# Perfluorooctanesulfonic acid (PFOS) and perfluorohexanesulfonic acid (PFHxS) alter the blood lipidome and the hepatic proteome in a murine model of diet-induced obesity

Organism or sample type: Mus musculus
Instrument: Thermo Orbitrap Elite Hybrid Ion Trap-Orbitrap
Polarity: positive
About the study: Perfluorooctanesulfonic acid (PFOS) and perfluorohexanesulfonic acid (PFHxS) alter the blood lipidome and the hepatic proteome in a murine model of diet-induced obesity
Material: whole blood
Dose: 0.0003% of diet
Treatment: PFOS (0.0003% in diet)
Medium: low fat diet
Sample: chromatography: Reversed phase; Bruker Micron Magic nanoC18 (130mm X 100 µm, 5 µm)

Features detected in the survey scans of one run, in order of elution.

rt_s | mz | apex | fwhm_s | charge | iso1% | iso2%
1590 | 551.920 | 1.6e3 | 55 | 3 | 97 | -
1590 | 501.595 | 1.5e3 | 12 | - | - | -
1590 | 618.356 | 1.3e3 | 36 | - | - | -
1590 | 756.915 | 1.1e3 | 39 | - | - | -
1592 | 509.297 | 3.2e3 | 40 | - | - | -
1592 | 699.826 | 1.8e3 | 41 | 2 | 63 | -
1592 | 711.319 | 1.7e3 | 23 | - | - | -
1592 | 716.853 | 1.6e3 | 42 | - | - | -
1592 | 511.939 | 9.6e2 | 12 | - | - | -
1593 | 481.284 | 1.3e4 | 39 | 3 | 77 | -
1593 | 501.949 | 2.8e3 | 39 | 3 | 54 | -
1593 | 727.844 | 1.6e3 | 37 | 2 | 69 | -
1593 | 588.851 | 1.2e3 | 8 | - | - | -
1593 | 609.022 | 1.2e3 | 24 | - | - | -
1593 | 516.958 | 1.1e3 | 10 | - | - | -
1593 | 528.287 | 9.9e2 | 45 | - | - | -
1595 | 721.422 | 2.4e4 | 15 | 2 | 74 | -
1595 | 729.935 | 1.7e4 | 16 | 2 | 79 | -
1595 | 740.926 | 1.1e4 | 15 | 2 | 73 | -
1595 | 738.448 | 1.0e4 | 15 | 2 | 80 | -
1595 | 486.959 | 9.6e3 | 33 | 3 | 82 | -
1595 | 503.266 | 8.8e3 | 33 | 3 | 52 | -
1595 | 732.413 | 7.7e3 | 15 | 2 | 76 | -
1595 | 494.287 | 5.5e3 | 39 | 3 | 86 | -
1595 | 488.611 | 5.3e3 | 36 | 3 | 75 | -
1595 | 492.635 | 4.4e3 | 19 | 3 | 68 | -
1595 | 743.403 | 4.1e3 | 31 | 2 | 87 | -
1595 | 500.297 | 3.7e3 | 31 | 3 | 56 | -
1595 | 691.313 | 2.2e3 | 29 | 2 | 75 | -
1595 | 708.339 | 1.6e3 | 41 | 2 | 81 | -
1595 | 702.304 | 1.2e3 | 14 | - | - | -
1595 | 522.611 | 1.2e3 | 34 | - | - | -
1595 | 670.839 | 1.2e3 | 16 | - | - | -
1595 | 740.393 | 9.5e2 | 33 | - | - | -
1598 | 430.888 | 1.0e4 | 18 | 1 | 8 | 91
1598 | 434.882 | 4.2e3 | 11 | - | - | -
1598 | 495.939 | 2.7e3 | 33 | 3 | 86 | -
1598 | 532.616 | 2.6e3 | 37 | - | - | -
1598 | 730.322 | 1.9e3 | 32 | 2 | 71 | -
1598 | 450.873 | 1.6e3 | 11 | - | - | -
1598 | 710.817 | 1.5e3 | 52 | - | - | -
1598 | 633.032 | 1.4e3 | 30 | - | - | -
1598 | 603.340 | 1.4e3 | 11 | 3 | 101 | -
1598 | 719.833 | 1.1e3 | 22 | - | - | -
1600 | 498.645 | 1.7e3 | 37 | - | - | -
1600 | 618.022 | 1.5e3 | 41 | - | - | -
1600 | 493.933 | 1.4e3 | 13 | - | - | -
1600 | 603.842 | 1.2e3 | 14 | - | - | -
1601 | 568.853 | 3.4e3 | 11 | 2 | 52 | -
1601 | 560.340 | 2.5e3 | 8 | 2 | 51 | -
1601 | 577.367 | 1.6e3 | 11 | - | - | -
1601 | 579.844 | 1.4e3 | 8 | - | - | -
1601 | 522.654 | 1.0e3 | 29 | - | - | -
1604 | 510.948 | 1.8e3 | 31 | - | - | -
1604 | 632.697 | 1.2e3 | 43 | - | - | -
1607 | 743.434 | 1.1e4 | 17 | 2 | 74 | -
1607 | 495.959 | 1.0e4 | 37 | 3 | 78 | -
1607 | 751.948 | 8.0e3 | 16 | 2 | 75 | -
1607 | 501.635 | 7.2e3 | 39 | 3 | 83 | -
1607 | 762.939 | 5.0e3 | 14 | 2 | 57 | -
1607 | 760.461 | 4.7e3 | 14 | 2 | 79 | -
1607 | 508.962 | 4.4e3 | 39 | - | - | -
1607 | 503.286 | 4.2e3 | 37 | 3 | 69 | -
1607 | 507.310 | 4.2e3 | 29 | 3 | 89 | -
1607 | 514.637 | 3.4e3 | 39 | 3 | 74 | -
1607 | 512.985 | 2.5e3 | 13 | 3 | 64 | -
1610 | 754.425 | 2.8e3 | 21 | 2 | 91 | -
1610 | 516.289 | 2.7e3 | 39 | 3 | 87 | -
1610 | 537.245 | 1.7e3 | 78 | - | - | -
1613 | 713.326 | 2.3e3 | 16 | 2 | 62 | -
1613 | 749.857 | 1.9e3 | 23 | 2 | 59 | -
1613 | 721.839 | 1.8e3 | 23 | 2 | 70 | -
1613 | 547.292 | 1.8e3 | 54 | - | - | -
1613 | 732.830 | 1.6e3 | 23 | 2 | 76 | -
1613 | 752.334 | 1.6e3 | 22 | 2 | 57 | -
1613 | 413.073 | 1.5e3 | 90 | - | - | -
1613 | 795.974 | 1.3e3 | 13 | - | - | -
1613 | 681.861 | 9.7e2 | 13 | - | - | -
1613 | 692.852 | 9.4e2 | 12 | - | - | -
1614 | 536.661 | 1.8e3 | 46 | - | - | -
1614 | 625.354 | 1.6e3 | 20 | 2 | 79 | -
1614 | 730.352 | 1.5e3 | 22 | 2 | 66 | -
1614 | 741.343 | 1.4e3 | 45 | 2 | 110 | -
1614 | 545.640 | 1.4e3 | 42 | - | - | -
1614 | 706.320 | 1.3e3 | 19 | - | - | -
1614 | 832.821 | 1.2e3 | 124 | - | - | -
1614 | 743.821 | 1.1e3 | 20 | - | - | -
1616 | 582.353 | 2.6e3 | 10 | 2 | 51 | -
1616 | 599.380 | 2.0e3 | 9 | - | - | -
1616 | 736.843 | 1.3e3 | 118 | - | - | -
1616 | 738.866 | 1.3e3 | 38 | - | - | -
1616 | 601.858 | 1.3e3 | 10 | - | - | -
1616 | 593.344 | 1.0e3 | 7 | - | - | -
1616 | 673.347 | 9.9e2 | 16 | - | - | -
1618 | 454.867 | 3.2e3 | 9 | - | - | -
1618 | 590.867 | 2.5e3 | 10 | 2 | 58 | -
1618 | 782.474 | 2.0e3 | 36 | 2 | 73 | -
1618 | 784.952 | 1.9e3 | 19 | 2 | 87 | -
1618 | 450.873 | 1.5e3 | 7 | - | - | -
1618 | 431.892 | 1.4e3 | 29 | - | - | -
1618 | 544.323 | 1.3e3 | 19 | - | - | -
1618 | 530.611 | 1.1e3 | 27 | - | - | -
1618 | 815.213 | 9.4e2 | 20 | - | - | -
1620 | 510.634 | 7.1e3 | 33 | 3 | 67 | -
1620 | 765.447 | 5.2e3 | 14 | 2 | 68 | -
1620 | 523.637 | 2.9e3 | 40 | 3 | 92 | -
1620 | 521.985 | 2.6e3 | 33 | 3 | 70 | -
1620 | 776.439 | 1.1e3 | 29 | 2 | 137 | -
1621 | 516.310 | 5.5e3 | 34 | 3 | 75 | -
1621 | 773.961 | 3.1e3 | 22 | 2 | 78 | -
1621 | 517.962 | 2.8e3 | 39 | 3 | 85 | -
1621 | 529.313 | 2.4e3 | 37 | 3 | 95 | -
1621 | 532.951 | 2.2e3 | 44 | 3 | 58 | -
1621 | 431.092 | 2.2e3 | 163 | - | - | -
1621 | 530.965 | 2.0e3 | 26 | 3 | 82 | -
1621 | 527.996 | 1.2e3 | 37 | - | - | -
1623 | 356.073 | 2.7e3 | 20 | - | - | -
1623 | 525.623 | 1.2e3 | 33 | - | - | -
1624 | 752.366 | 1.6e3 | 42 | - | - | -
1624 | 547.626 | 1.5e3 | 46 | - | - | -
1624 | 533.306 | 9.4e2 | 23 | - | - | -
1626 | 647.370 | 1.3e3 | 37 | 2 | 70 | -
1627 | 525.979 | 1.6e3 | 43 | - | - | -
1627 | 493.219 | 1.2e3 | 20 | 3 | 52 | -
1627 | 676.724 | 1.0e3 | 29 | - | - | -
1629 | 543.988 | 1.8e3 | 48 | - | - | -
1629 | 527.198 | 1.2e3 | 14 | - | - | -
1629 | 551.336 | 1.2e3 | 50 | - | - | -
1629 | 774.849 | 9.4e2 | 17 | - | - | -
1630 | 538.313 | 2.4e3 | 17 | 3 | 64 | -
1630 | 532.637 | 1.9e3 | 22 | 3 | 74 | -
1630 | 771.870 | 1.2e3 | 40 | 2 | 59 | -
1630 | 552.255 | 1.0e3 | 19 | - | - | -
1631 | 530.985 | 3.4e3 | 22 | 3 | 82 | -
1631 | 612.880 | 1.9e3 | 11 | 2 | 78 | -
1631 | 787.461 | 1.8e3 | 33 | 2 | 90 | -
1631 | 735.339 | 1.7e3 | 19 | 2 | 63 | -
1631 | 552.988 | 1.5e3 | 35 | - | - | -
1631 | 475.267 | 1.2e3 | 109 | - | - | -
1631 | 537.330 | 1.1e3 | 7 | - | - | -
1631 | 675.890 | 1.1e3 | 25 | - | - | -
1631 | 459.574 | 1.1e3 | 25 | - | - | -
1631 | 542.336 | 1.0e3 | 32 | 3 | 71 | -
1631 | 760.879 | 9.9e2 | 25 | - | - | -
1631 | 526.313 | 9.3e2 | 18 | - | - | -
1633 | 525.310 | 4.5e3 | 32 | 3 | 95 | -
1633 | 604.367 | 2.2e3 | 11 | 2 | 74 | -
1633 | 621.393 | 1.5e3 | 11 | - | - | -
1633 | 763.357 | 1.5e3 | 19 | 2 | 54 | -
1633 | 623.871 | 1.2e3 | 12 | - | - | -
1633 | 561.967 | 1.2e3 | 47 | - | - | -
1633 | 796.476 | 1.1e3 | 14 | - | - | -
1633 | 744.354 | 1.0e3 | 19 | - | - | -
1634 | 454.867 | 2.6e3 | 19 | - | - | -
1634 | 545.974 | 1.5e3 | 49 | - | - | -
1634 | 788.465 | 1.2e3 | 14 | - | - | -
1634 | 754.843 | 1.1e3 | 27 | - | - | -
1634 | 456.864 | 9.6e2 | 17 | - | - | -
1637 | 584.152 | 1.7e3 | 16 | - | - | -
1637 | 838.838 | 1.6e3 | 437 | - | - | -
1638 | 743.853 | 1.5e3 | 40 | - | - | -
1638 | 536.995 | 1.3e3 | 45 | - | - | -
1638 | 774.348 | 1.0e3 | 32 | - | - | -
1638 | 542.962 | 9.3e2 | 19 | - | - | -
1639 | 452.870 | 3.3e3 | 20 | - | - | -
1639 | 436.879 | 1.1e3 | 17 | - | - | -
1639 | 442.301 | 9.6e2 | 25 | - | - | -
1642 | 539.985 | 2.8e3 | 36 | 3 | 93 | -
1642 | 558.664 | 1.5e3 | 38 | 3 | 60 | -
1642 | 566.596 | 1.3e3 | 83 | - | - | -
1642 | 560.315 | 1.2e3 | 16 | - | - | -
1642 | 553.322 | 9.8e2 | 25 | - | - | -
1642 | 562.301 | 9.5e2 | 41 | - | - | -
1643 | 781.824 | 1.3e3 | 142 | - | - | -
1643 | 809.474 | 1.2e3 | 31 | - | - | -
1643 | 669.379 | 1.0e3 | 36 | 2 | 72 | -
1644 | 757.352 | 1.1e3 | 14 | 2 | 64 | -
1644 | 677.058 | 1.0e3 | 28 | - | - | -
1646 | 545.661 | 2.9e3 | 21 | 3 | 62 | -
1646 | 634.893 | 2.0e3 | 14 | 2 | 78 | -
1646 | 626.380 | 1.5e3 | 16 | 2 | 63 | -
1646 | 547.312 | 1.1e3 | 28 | - | - | -
1646 | 643.406 | 1.0e3 | 11 | - | - | -
1646 | 689.389 | 9.4e2 | 28 | - | - | -
1647 | 651.866 | 1.9e3 | 278 | - | - | -
1647 | 785.371 | 1.1e3 | 21 | 2 | 67 | -
1647 | 765.865 | 9.7e2 | 27 | 2 | 70 | -
1650 | 474.249 | 1.1e3 | 22 | - | - | -
1650 | 697.903 | 1.1e3 | 15 | - | - | -
1650 | 561.988 | 1.0e3 | 40 | 3 | 57 | -
1650 | 566.012 | 1.0e3 | 22 | - | - | -
1650 | 573.339 | 9.9e2 | 47 | - | - | -
1650 | 774.379 | 9.8e2 | 27 | - | - | -
1650 | 793.883 | 9.5e2 | 16 | - | - | -
1650 | 695.425 | 9.5e2 | 9 | - | - | -
1652 | 367.209 | 1.3e3 | 73 | - | - | -
1652 | 612.359 | 1.3e3 | 20 | - | - | -
1652 | 469.277 | 1.1e3 | 84 | - | - | -
1652 | 567.663 | 9.8e2 | 20 | 3 | 59 | -
1654 | 554.660 | 2.2e3 | 16 | 3 | 65 | -
1654 | 560.336 | 1.5e3 | 24 | 3 | 67 | -
1655 | 566.346 | 1.2e3 | 12 | - | - | -
1660 | 656.906 | 1.1e3 | 13 | 2 | 93 | -
1660 | 551.962 | 1.1e3 | 32 | - | - | -
1660 | 665.419 | 9.4e2 | 10 | - | - | -
1664 | 648.393 | 1.3e3 | 11 | 2 | 82 | -
1664 | 499.251 | 1.2e3 | 44 | - | - | -
1664 | 667.897 | 1.1e3 | 8 | - | - | -
1664 | 556.884 | 1.0e3 | 20 | - | - | -
1664 | 466.943 | 9.4e2 | 24 | - | - | -
1665 | 430.888 | 2.0e4 | 7 | 1 | 8 | 77
1665 | 428.891 | 9.2e3 | 7 | - | - | -
1665 | 434.882 | 6.0e3 | 7 | - | - | -
1665 | 452.870 | 5.9e3 | 6 | - | - | -
1665 | 454.867 | 4.5e3 | 6 | - | - | -
1665 | 450.873 | 3.1e3 | 8 | - | - | -
1665 | 394.301 | 2.0e3 | 7 | - | - | -
1665 | 436.879 | 1.5e3 | 16 | - | - | -
1667 | 569.336 | 1.5e3 | 24 | 3 | 89 | -
1667 | 473.936 | 1.2e3 | 21 | - | - | -
1667 | 523.637 | 1.0e3 | 16 | - | - | -
1667 | 573.673 | 9.6e2 | 9 | - | - | -
1668 | 556.549 | 1.1e3 | 20 | - | - | -
1668 | 575.012 | 1.0e3 | 23 | 3 | 85 | -
1668 | 522.569 | 1.0e3 | 17 | - | - | -
1668 | 485.287 | 9.4e2 | 48 | 3 | 60 | -
1669 | 472.284 | 1.3e3 | 9 | 3 | 72 | -
1672 | 644.862 | 9.9e2 | 16 | - | - | -
1674 | 432.091 | 6.5e3 | 21 | 1 | 9 | -
1674 | 678.919 | 1.2e3 | 12 | 2 | 51 | -
1674 | 670.406 | 9.6e2 | 12 | 2 | 74 | -
1677 | 415.052 | 1.9e3 | 75 | - | - | -
1678 | 390.254 | 1.3e3 | 26 | - | - | -
1678 | 365.230 | 1.1e3 | 51 | - | - | -
1680 | 367.269 | 1.3e3 | 26 | - | - | -
1680 | 494.286 | 1.0e3 | 22 | 3 | 63 | -
1680 | 499.962 | 9.5e2 | 17 | - | - | -
1683 | 698.255 | 1.1e3 | 71 | - | - | -
1685 | 430.888 | 1.1e4 | 10 | - | - | -
1685 | 432.885 | 8.7e3 | 10 | - | - | -
1685 | 389.251 | 5.9e3 | 30 | - | - | -
1685 | 434.882 | 3.5e3 | 10 | - | - | -
1685 | 452.870 | 2.9e3 | 7 | - | - | -
1685 | 454.867 | 2.4e3 | 9 | - | - | -
1685 | 571.225 | 1.1e3 | 10 | - | - | -
1688 | 379.209 | 1.5e3 | 30 | - | - | -
1688 | 606.828 | 1.5e3 | 20 | 2 | 59 | -
1691 | 523.114 | 3.1e3 | 21 | 1 | 32 | -
1691 | 385.147 | 2.3e3 | 15 | - | - | -
1691 | 570.340 | 1.5e3 | 28 | - | - | -
1693 | 597.823 | 1.0e3 | 12 | - | - | -
1699 | 430.888 | 1.8e4 | 10 | 1 | 11 | 79
1699 | 428.891 | 8.4e3 | 10 | - | - | -
1699 | 434.882 | 5.8e3 | 10 | - | - | -
1699 | 436.879 | 1.4e3 | 14 | - | - | -
1701 | 395.240 | 2.3e3 | 152 | - | - | -
1701 | 489.071 | 1.1e3 | 23 | - | - | -
1701 | 488.091 | 1.1e3 | 47 | - | - | -
1704 | 387.235 | 1.0e3 | 27 | - | - | -
1707 | 387.199 | 2.2e3 | 13 | 1 | 24 | -
1707 | 532.951 | 1.0e3 | 26 | - | - | -
1712 | 430.888 | 1.1e4 | 6 | - | - | -
1712 | 432.885 | 9.1e3 | 6 | - | - | -
1712 | 434.882 | 3.6e3 | 6 | - | - | -
1712 | 454.867 | 2.9e3 | 9 | - | - | -
1712 | 452.870 | 2.8e3 | 6 | - | - | -
1712 | 450.873 | 1.7e3 | 11 | - | - | -
1719 | 481.064 | 9.7e2 | 17 | - | - | -
1722 | 356.073 | 2.8e3 | 21 | - | - | -
1722 | 441.072 | 1.5e3 | 12 | - | - | -
1728 | 567.314 | 1.8e3 | 102 | - | - | -
1730 | 430.888 | 1.4e4 | 10 | 1 | 8 | 81
1730 | 428.891 | 7.3e3 | 10 | 1 | 12 | -
1730 | 434.882 | 5.4e3 | 10 | - | - | -
1730 | 452.870 | 2.9e3 | 10 | - | - | -
1730 | 559.132 | 2.3e3 | 8 | - | - | -
1730 | 454.867 | 2.2e3 | 12 | - | - | -
1730 | 816.215 | 1.2e3 | 23 | - | - | -
1730 | 450.873 | 1.1e3 | 10 | - | - | -
1730 | 436.879 | 1.1e3 | 10 | - | - | -
1730 | 469.329 | 1.1e3 | 14 | - | - | -
1734 | 520.650 | 9.7e2 | 15 | 3 | 80 | -
1736 | 431.225 | 2.7e3 | 11 | - | - | -
1737 | 414.061 | 1.4e3 | 18 | - | - | -
1747 | 535.325 | 1.4e3 | 8 | 3 | 57 | -
1751 | 356.073 | 3.1e3 | 25 | - | - | -
1758 | 394.228 | 1.3e3 | 50 | - | - | -
1763 | 430.888 | 1.1e4 | 7 | - | - | -
1763 | 432.885 | 9.5e3 | 17 | - | - | -
1763 | 428.891 | 5.3e3 | 7 | - | - | -
1763 | 393.225 | 4.8e3 | 43 | - | - | -
1763 | 454.867 | 3.2e3 | 12 | - | - | -
1763 | 475.251 | 2.4e3 | 10 | - | - | -
1765 | 413.077 | 3.6e3 | 18 | - | - | -
1765 | 493.277 | 2.4e3 | 81 | 1 | 28 | -
1765 | 570.352 | 1.3e3 | 10 | 3 | 68 | -
1766 | 470.296 | 9.8e2 | 16 | - | - | -
1768 | 584.275 | 3.6e3 | 14 | 1 | 41 | -
1769 | 452.870 | 4.0e3 | 6 | - | - | -
1769 | 450.873 | 1.9e3 | 12 | - | - | -
1769 | 456.864 | 1.2e3 | 10 | - | - | -
1771 | 413.077 | 2.8e3 | 152 | - | - | -
1771 | 606.257 | 1.6e3 | 15 | - | - | -
1772 | 418.280 | 1.1e3 | 20 | - | - | -
1774 | 579.352 | 1.1e3 | 14 | 3 | 55 | -
1777 | 356.073 | 3.3e3 | 8 | - | - | -
1779 | 564.140 | 4.4e3 | 12 | 1 | 35 | -
1785 | 519.277 | 1.8e3 | 13 | - | - | -
1785 | 514.322 | 1.3e3 | 13 | - | - | -
1787 | 430.888 | 1.0e4 | 14 | 1 | 10 | 86
1792 | 356.103 | 2.1e3 | 21 | - | - | -
1804 | 454.867 | 3.0e3 | 10 | - | - | -
1804 | 558.348 | 2.0e3 | 12 | - | - | -
1804 | 563.304 | 1.4e3 | 12 | - | - | -
1804 | 625.236 | 1.0e3 | 33 | - | - | -
1806 | 430.888 | 1.4e4 | 10 | 1 | 9 | 82
1806 | 428.891 | 7.1e3 | 10 | - | - | -
1806 | 434.882 | 4.8e3 | 10 | - | - | -
1806 | 452.870 | 3.8e3 | 10 | - | - | -
1806 | 450.873 | 2.4e3 | 13 | - | - | -
1806 | 389.251 | 2.0e3 | 15 | - | - | -
1806 | 456.864 | 1.7e3 | 13 | - | - | -
1806 | 436.880 | 1.1e3 | 18 | - | - | -
1822 | 602.375 | 2.3e3 | 12 | 1 | 34 | -
1822 | 607.330 | 1.6e3 | 15 | - | - | -
1822 | 399.178 | 1.4e3 | 9 | - | - | -
1822 | 585.348 | 1.0e3 | 11 | - | - | -
1823 | 691.351 | 1.3e3 | 13 | - | - | -
1823 | 686.396 | 1.3e3 | 15 | - | - | -
1833 | 442.337 | 1.4e3 | 27 | - | - | -
1833 | 459.172 | 1.1e3 | 419 | - | - | -
1836 | 646.401 | 2.9e3 | 12 | 1 | 28 | -
1836 | 651.356 | 1.7e3 | 15 | - | - | -
1836 | 476.199 | 1.1e3 | 118 | - | - | -
1839 | 730.421 | 1.5e3 | 15 | 1 | 51 | -
1839 | 425.311 | 1.5e3 | 31 | - | - | -
1839 | 735.377 | 1.4e3 | 15 | 1 | 43 | -
1840 | 447.293 | 6.5e3 | 27 | - | - | -
1840 | 358.071 | 9.7e2 | 47 | - | - | -
1840 | 417.225 | 9.7e2 | 121 | - | - | -
1843 | 667.176 | 9.8e3 | 70 | 1 | 53 | 36
1843 | 741.195 | 2.8e3 | 123 | - | - | -
1843 | 761.220 | 9.4e2 | 46 | - | - | -
1845 | 689.158 | 2.0e3 | 49 | - | - | -
1845 | 597.152 | 1.1e3 | 56 | - | - | -
1845 | 691.156 | 9.6e2 | 18 | - | - | -
1845 | 469.105 | 9.5e2 | 14 | - | - | -
1847 | 448.296 | 1.4e3 | 32 | - | - | -
1848 | 413.097 | 1.9e3 | 24 | - | - | -
1850 | 815.214 | 2.7e3 | 11 | 1 | 80 | 55
1850 | 561.128 | 1.5e3 | 9 | - | - | -
1850 | 628.195 | 1.4e3 | 12 | - | - | -
1850 | 629.192 | 1.0e3 | 22 | - | - | -
1850 | 527.069 | 9.3e2 | 155 | - | - | -
1853 | 690.427 | 2.4e3 | 13 | 1 | 38 | -
1853 | 673.401 | 1.3e3 | 13 | - | - | -
1853 | 695.382 | 9.9e2 | 17 | - | - | -
1854 | 774.448 | 1.7e3 | 14 | 1 | 36 | -
1854 | 779.403 | 1.1e3 | 16 | - | - | -
1857 | 431.092 | 2.4e3 | 13 | - | - | -
1857 | 654.124 | 1.2e3 | 199 | 1 | 63 | -
1859 | 608.351 | 1.1e3 | 28 | 2 | 56 | -
1860 | 451.267 | 1.5e3 | 48 | - | - | -
1862 | 373.220 | 4.7e3 | 25 | - | - | -
1864 | 734.453 | 1.8e3 | 13 | 1 | 38 | -
1864 | 818.474 | 1.6e3 | 13 | - | - | -
1864 | 739.409 | 1.2e3 | 14 | - | - | -
1864 | 690.159 | 1.1e3 | 57 | - | - | -
1864 | 433.161 | 9.7e2 | 9 | - | - | -
1867 | 441.072 | 1.2e4 | 19 | 1 | 26 | -
1867 | 481.064 | 8.4e3 | 19 | 1 | 22 | -
1867 | 459.083 | 4.8e3 | 19 | 1 | 37 | -
1867 | 476.109 | 1.9e3 | 20 | 1 | 38 | -
1867 | 823.429 | 9.5e2 | 16 | - | - | -
1869 | 630.364 | 1.4e3 | 19 | 2 | 51 | -
1871 | 601.087 | 1.3e3 | 259 | - | - | -
1876 | 652.377 | 1.5e3 | 27 | 2 | 70 | -
1876 | 660.890 | 1.4e3 | 31 | 2 | 81 | -
1876 | 778.479 | 1.2e3 | 11 | - | - | -
1876 | 639.380 | 9.3e2 | 13 | - | - | -
1877 | 491.261 | 2.3e3 | 139 | - | - | -
1877 | 671.881 | 1.2e3 | 15 | 2 | 66 | -
1880 | 465.246 | 1.2e3 | 21 | - | - | -
1880 | 449.120 | 1.1e3 | 26 | - | - | -
1883 | 815.214 | 2.2e3 | 14 | - | - | -
1883 | 445.277 | 1.3e3 | 22 | - | - | -
1885 | 430.888 | 1.1e4 | 21 | - | - | -
1885 | 432.885 | 9.4e3 | 10 | - | - | -
1885 | 428.891 | 5.4e3 | 21 | - | - | -
1885 | 447.123 | 4.9e3 | 423 | - | - | -
1885 | 434.882 | 4.0e3 | 10 | - | - | -
1885 | 452.870 | 2.8e3 | 21 | - | - | -
1885 | 674.390 | 2.0e3 | 24 | 2 | 53 | -
1885 | 693.894 | 1.1e3 | 26 | - | - | -
1885 | 456.864 | 1.0e3 | 24 | - | - | -
1887 | 682.903 | 1.6e3 | 25 | 2 | 79 | -
1890 | 696.403 | 1.6e3 | 23 | 2 | 92 | -
1890 | 471.131 | 1.2e3 | 79 | - | - | -
1890 | 449.097 | 1.2e3 | 46 | - | - | -
1890 | 691.918 | 9.8e2 | 21 | - | - | -
